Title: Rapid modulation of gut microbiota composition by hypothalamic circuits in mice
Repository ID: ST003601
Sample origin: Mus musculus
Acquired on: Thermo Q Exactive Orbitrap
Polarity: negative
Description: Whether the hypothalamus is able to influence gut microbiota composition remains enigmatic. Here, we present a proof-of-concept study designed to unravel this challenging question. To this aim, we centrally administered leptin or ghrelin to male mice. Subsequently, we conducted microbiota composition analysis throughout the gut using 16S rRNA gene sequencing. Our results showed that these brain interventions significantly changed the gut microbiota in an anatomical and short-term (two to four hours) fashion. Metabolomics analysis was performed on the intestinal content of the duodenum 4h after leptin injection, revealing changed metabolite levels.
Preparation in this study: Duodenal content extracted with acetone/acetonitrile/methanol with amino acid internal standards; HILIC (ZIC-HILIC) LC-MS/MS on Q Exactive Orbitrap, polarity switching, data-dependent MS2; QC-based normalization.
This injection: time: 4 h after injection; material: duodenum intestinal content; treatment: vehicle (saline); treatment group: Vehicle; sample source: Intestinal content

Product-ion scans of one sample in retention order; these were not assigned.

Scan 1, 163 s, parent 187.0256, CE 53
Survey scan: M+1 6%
         m/z    abundance
     101.073          100
     125.026           84
      91.993           43
      91.988           30
      62.074           22
      66.916           20

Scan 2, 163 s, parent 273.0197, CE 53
         m/z    abundance
     134.039          100
     133.031           64
     178.028           62
     193.051           57
     149.062           19
     137.026           14
      68.996           13
      96.961           11
      79.958            8
     106.044            7
      89.025            6
     139.042            4
     132.023            3
      91.991            3
     121.031            2
     150.033            2
     182.989            2
     112.988            2

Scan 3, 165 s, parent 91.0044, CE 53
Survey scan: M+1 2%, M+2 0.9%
         m/z    abundance
      60.588          100
      87.105           86
      62.831           82
      68.125           80

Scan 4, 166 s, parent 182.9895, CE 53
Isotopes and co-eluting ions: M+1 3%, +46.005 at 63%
         m/z    abundance
      68.996          100
     112.987           26

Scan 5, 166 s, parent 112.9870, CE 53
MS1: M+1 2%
         m/z    abundance
      68.996          100
     112.987            4

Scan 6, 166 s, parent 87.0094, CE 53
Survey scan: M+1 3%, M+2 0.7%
         m/z    abundance
      87.009          100
      69.899            8
      74.571            8
      62.992            7
      63.536            7

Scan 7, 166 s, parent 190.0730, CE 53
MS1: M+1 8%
         m/z    abundance
     146.048          100
      91.992           59
     112.120           42
      58.030           41
     115.880           40
      76.038           35
      54.031           34

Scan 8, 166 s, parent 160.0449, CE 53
         m/z    abundance
      91.993          100
      71.720           29
      61.149           25
      71.872           23

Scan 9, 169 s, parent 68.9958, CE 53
         m/z    abundance
      62.652          100
      58.290           90
      59.865           90
      58.267           87

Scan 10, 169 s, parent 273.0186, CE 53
         m/z    abundance
     134.039          100
     178.028           66
     133.031           64
     193.052           56
      68.996           29
     149.062           25
      96.961           16
     137.026           12
      89.025           10
     112.987            8
      79.958            8
     106.044            6
      91.991            4
     132.023            3
     198.004            2
      65.086            2
      62.985            2

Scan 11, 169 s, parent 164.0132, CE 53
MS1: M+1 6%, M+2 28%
         m/z    abundance
     128.037          100
     100.313           13
      53.178           11
     129.010           11
      79.216           10
      97.106           10
     102.638           10
      68.623            9
      50.556            8

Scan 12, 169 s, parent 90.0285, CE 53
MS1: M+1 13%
         m/z    abundance
      90.029          100
      64.070            9
      64.832            9
      72.567            9
      52.241            8

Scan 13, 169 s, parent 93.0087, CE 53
         m/z    abundance
      93.010          100
      65.015           54
      65.998           38
      64.007           23
      71.011           18

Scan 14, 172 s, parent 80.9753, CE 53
         m/z    abundance
      73.972          100
      61.977           90
      56.673           86

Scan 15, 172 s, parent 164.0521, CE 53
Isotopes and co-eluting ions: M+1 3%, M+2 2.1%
         m/z    abundance
     128.037          100
     164.052           18
      86.898           15
     140.144           13
      56.957           11

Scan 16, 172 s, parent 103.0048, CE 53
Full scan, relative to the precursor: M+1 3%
         m/z    abundance
      59.014          100
      91.990            8
     103.005            5
      62.987            5

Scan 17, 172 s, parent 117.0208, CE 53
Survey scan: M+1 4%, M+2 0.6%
         m/z    abundance
      59.014          100
      91.993           12
      73.030            9
      65.097            6

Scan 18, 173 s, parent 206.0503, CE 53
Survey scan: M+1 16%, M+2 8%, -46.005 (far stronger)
         m/z    abundance
     160.045          100
      91.993           51
     166.399           44
     120.850           42
     109.432           41
     178.377           40
     150.507           38
      61.624           33
      59.335           33

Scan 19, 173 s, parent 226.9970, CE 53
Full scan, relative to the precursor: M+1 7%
         m/z    abundance
      91.991          100
      63.508           90
     205.693           89
      74.918           82

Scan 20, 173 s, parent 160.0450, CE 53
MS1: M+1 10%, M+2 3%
         m/z    abundance
      91.989          100
     128.067           31
      60.066           28
      53.047           26

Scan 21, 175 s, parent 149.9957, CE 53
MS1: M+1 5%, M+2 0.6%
         m/z    abundance
     149.996          100
      91.991           79
     106.006           77
      84.936           26

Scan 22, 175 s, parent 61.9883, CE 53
         m/z    abundance
      61.988          100

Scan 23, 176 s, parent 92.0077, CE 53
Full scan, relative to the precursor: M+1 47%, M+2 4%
         m/z    abundance
      82.686          100
      69.305           97
      53.684           86
      57.390           80

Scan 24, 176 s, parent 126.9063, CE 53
         m/z    abundance
     126.907          100
      82.947           12
      91.991            2
      86.103            1
      88.932            1

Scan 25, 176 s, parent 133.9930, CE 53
         m/z    abundance
      80.966          100
      79.958           29
     133.993           12
      97.083            6

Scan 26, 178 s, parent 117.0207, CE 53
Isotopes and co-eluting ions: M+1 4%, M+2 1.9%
         m/z    abundance
      73.030          100
     117.021           23
      99.010            8
      91.990            3
     108.847            3

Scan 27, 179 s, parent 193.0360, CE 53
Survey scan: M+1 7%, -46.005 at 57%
         m/z    abundance
     129.021          100
      55.019           95
      91.991           81
     164.020           30
     182.230           28

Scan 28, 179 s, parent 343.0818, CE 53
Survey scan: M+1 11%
         m/z    abundance
     110.977          100
      79.958           93
      95.953           23
      91.990           18
     126.906            9
      80.966            9
     198.014            5
     122.146            4
     166.085            4

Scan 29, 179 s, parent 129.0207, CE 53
         m/z    abundance
      84.944          100
      91.993           32
      54.897           23

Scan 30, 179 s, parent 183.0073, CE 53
         m/z    abundance
      68.996          100
     112.987           25

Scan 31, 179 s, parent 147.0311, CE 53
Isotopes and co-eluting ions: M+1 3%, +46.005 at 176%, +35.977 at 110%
         m/z    abundance
      55.019          100
     138.336           74
      74.324           61
      69.768           57
      56.759           49
      58.916           48

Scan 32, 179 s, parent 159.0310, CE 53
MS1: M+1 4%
         m/z    abundance
      91.990          100
     151.853           80
     149.166           78
      53.954           67

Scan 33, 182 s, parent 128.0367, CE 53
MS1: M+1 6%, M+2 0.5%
         m/z    abundance
     128.037          100
     111.184            3
      71.771            3
      88.253            3
      57.998            3
      66.284            3
      60.053            3
      54.505            3

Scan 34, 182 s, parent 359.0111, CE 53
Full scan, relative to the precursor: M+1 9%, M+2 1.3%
         m/z    abundance
     126.906          100
      91.991            2
     246.663            1
     230.622            1
     105.787            1

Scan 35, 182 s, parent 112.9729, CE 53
         m/z    abundance
      68.996          100
     112.973           11
      81.954           10
      97.949            2
      81.962            1
      91.991            1

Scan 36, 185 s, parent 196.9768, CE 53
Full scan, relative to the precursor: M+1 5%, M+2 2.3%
         m/z    abundance
     196.977          100
      59.014           90
      96.961           66
      80.966           65
     178.967           42
      79.957           32
      99.010           30
      91.992           25

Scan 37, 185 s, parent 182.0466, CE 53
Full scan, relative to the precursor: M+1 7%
         m/z    abundance
     108.047          100
     138.058           54
      91.990           47
      68.996           19
      63.906           15

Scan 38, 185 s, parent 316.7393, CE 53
         m/z    abundance
     126.907          100
     316.739           26
      91.990           19
     142.825            7

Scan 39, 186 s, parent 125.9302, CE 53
         m/z    abundance
     125.931          100
      62.604           42
     100.507           39
      75.553           35
     123.461           35
      60.651           32

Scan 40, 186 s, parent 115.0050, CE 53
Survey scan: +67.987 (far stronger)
         m/z    abundance
      91.992          100
      76.730           18
      94.529           17
      54.796           16
      89.543           16
      51.283           16
      54.843           15
      56.772           14

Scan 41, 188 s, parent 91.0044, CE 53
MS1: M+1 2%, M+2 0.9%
         m/z    abundance
      65.518          100
      72.979          100
      51.196           90

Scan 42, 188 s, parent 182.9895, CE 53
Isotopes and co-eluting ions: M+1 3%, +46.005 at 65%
         m/z    abundance
      68.996          100
     112.987           27

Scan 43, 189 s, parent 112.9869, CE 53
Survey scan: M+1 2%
         m/z    abundance
      68.996          100
      81.954            5
     112.987            3
      97.949            1

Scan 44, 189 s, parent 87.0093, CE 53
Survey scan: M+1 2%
         m/z    abundance
      87.009          100
      64.695           25
      79.325           23
      70.150           23
      58.385           22
      60.966           21

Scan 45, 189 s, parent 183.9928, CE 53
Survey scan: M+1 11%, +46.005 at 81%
         m/z    abundance
      68.996          100
      69.999           48
     113.991           21
     112.987           10
      91.991            7
      71.920            5
      95.105            4
      98.103            4

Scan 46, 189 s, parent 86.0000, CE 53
         m/z    abundance
      86.000          100
      77.346           11
      55.936           10
      61.493           10

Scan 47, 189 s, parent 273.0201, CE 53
         m/z    abundance
      68.996          100
      89.025           26
      62.000           12
      54.049           11

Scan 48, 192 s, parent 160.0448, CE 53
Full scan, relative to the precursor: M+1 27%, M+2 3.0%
         m/z    abundance
     140.643          100
     142.193           91
     108.064           86

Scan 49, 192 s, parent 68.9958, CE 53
         m/z    abundance
      52.900          100
      58.237           98
      61.168           94
      64.893           93
      64.325           90
      57.733           86
      61.815           85
      55.583           84
      66.193           83
      53.104           83
      50.581           80
      59.116           79
      50.423           79
      58.724           78
      65.108           77
      64.109           77
      65.169           77

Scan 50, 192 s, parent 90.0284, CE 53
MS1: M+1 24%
         m/z    abundance
      90.029          100
      81.726           15
      86.621           14
      67.580           14
      50.005           13
      69.395           13
      51.833           11

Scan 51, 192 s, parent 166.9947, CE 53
         m/z    abundance
      68.996          100
      91.991           39
      76.993           26
     146.991           24
      75.088           21

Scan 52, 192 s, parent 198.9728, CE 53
         m/z    abundance
     198.972          100
      59.014           84
      91.991           75
      98.957           70

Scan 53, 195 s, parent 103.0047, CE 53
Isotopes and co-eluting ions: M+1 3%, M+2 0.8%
         m/z    abundance
      59.014          100
     103.005            6

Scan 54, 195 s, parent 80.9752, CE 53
         m/z    abundance
      52.848          100
      71.508           84

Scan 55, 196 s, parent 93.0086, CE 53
         m/z    abundance
      93.010          100
      65.015           96
      65.999           41
      76.063           20

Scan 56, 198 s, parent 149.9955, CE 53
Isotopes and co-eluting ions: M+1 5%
         m/z    abundance
     149.996          100
     106.006           88
      99.539           32
     126.695           32
      87.844           30

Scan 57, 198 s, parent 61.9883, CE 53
         m/z    abundance
      61.988          100

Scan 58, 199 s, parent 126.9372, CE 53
         m/z    abundance
      82.947          100
      91.991           13
      66.990            3
      53.058            2

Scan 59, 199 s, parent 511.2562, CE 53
         m/z    abundance
      79.958          100
     511.255           63
      80.966           11
     106.982            8
     124.009            4
      80.958            3
      91.990            2
      93.974            1

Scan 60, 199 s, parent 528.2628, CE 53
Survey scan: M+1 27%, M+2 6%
         m/z    abundance
      79.958          100
     528.264           71
      80.966           22
     124.009           21
     106.982            9
     342.178            5
     510.255            4
      96.961            2
      91.990            2
      93.974            2
     482.259            2
      81.954            2
      94.982            1
     206.050            1
     368.813            1
     178.020            1
